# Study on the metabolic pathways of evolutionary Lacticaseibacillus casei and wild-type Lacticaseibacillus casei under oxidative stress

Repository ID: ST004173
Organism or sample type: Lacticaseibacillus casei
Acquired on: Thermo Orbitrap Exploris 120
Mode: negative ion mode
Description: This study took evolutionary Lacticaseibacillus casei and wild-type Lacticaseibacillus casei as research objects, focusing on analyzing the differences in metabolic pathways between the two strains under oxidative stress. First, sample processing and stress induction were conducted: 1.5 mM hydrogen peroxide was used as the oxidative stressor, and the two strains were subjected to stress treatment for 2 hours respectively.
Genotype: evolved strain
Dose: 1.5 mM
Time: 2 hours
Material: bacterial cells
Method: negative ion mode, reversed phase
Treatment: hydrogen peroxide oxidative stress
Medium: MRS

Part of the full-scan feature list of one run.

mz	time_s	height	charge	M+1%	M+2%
444.0230	48	9.0e5	-	-	-
420.0117	48	6.3e5	-	-	-
253.9976	48	5.8e5	-	-	-
538.0830	48	5.4e5	-	-	-
426.9631	48	4.4e5	-	-	-
213.0016	48	9.3e5	-	-	-
274.1046	48	5.8e5	-	-	-
440.8734	48	4.5e5	-	-	-
305.0181	49	2.2e6	-	-	-
342.9060	49	6.2e5	-	-	-
442.9795	49	5.8e5	-	-	-
241.0220	49	5.8e5	-	-	-
268.0133	49	5.1e5	-	-	-
635.0079	49	4.8e5	-	-	-
485.0813	49	5.0e5	-	-	-
132.9464	49	4.8e5	-	-	-
147.0299	49	1.9e6	-	-	-
289.0678	49	9.1e5	-	-	-
175.9329	49	8.0e5	-	-	-
191.0446	49	7.4e5	-	-	-
91.0037	50	1.4e6	-	-	-
289.9367	50	2.8e6	-	-	-
96.9568	50	1.1e6	-	-	-
232.8928	50	6.1e5	-	-	-
348.9245	50	5.4e5	-	-	-
199.9415	50	4.7e5	-	-	-
333.0940	51	1.7e6	1	16	-
279.0291	51	1.2e6	-	-	-
240.9112	51	8.3e5	-	-	-
100.0040	51	7.3e5	-	-	-
151.0262	51	5.4e5	-	-	-
114.0197	51	5.4e5	-	-	-
303.0335	51	1.8e6	-	-	-
199.0376	51	1.4e6	-	-	-
224.9477	51	1.4e6	-	-	-
217.0119	51	1.3e6	-	-	-
144.0303	51	9.6e5	-	-	-
333.9631	51	5.5e5	-	-	-
146.9831	51	5.2e5	-	-	-
289.0372	51	4.7e5	-	-	-
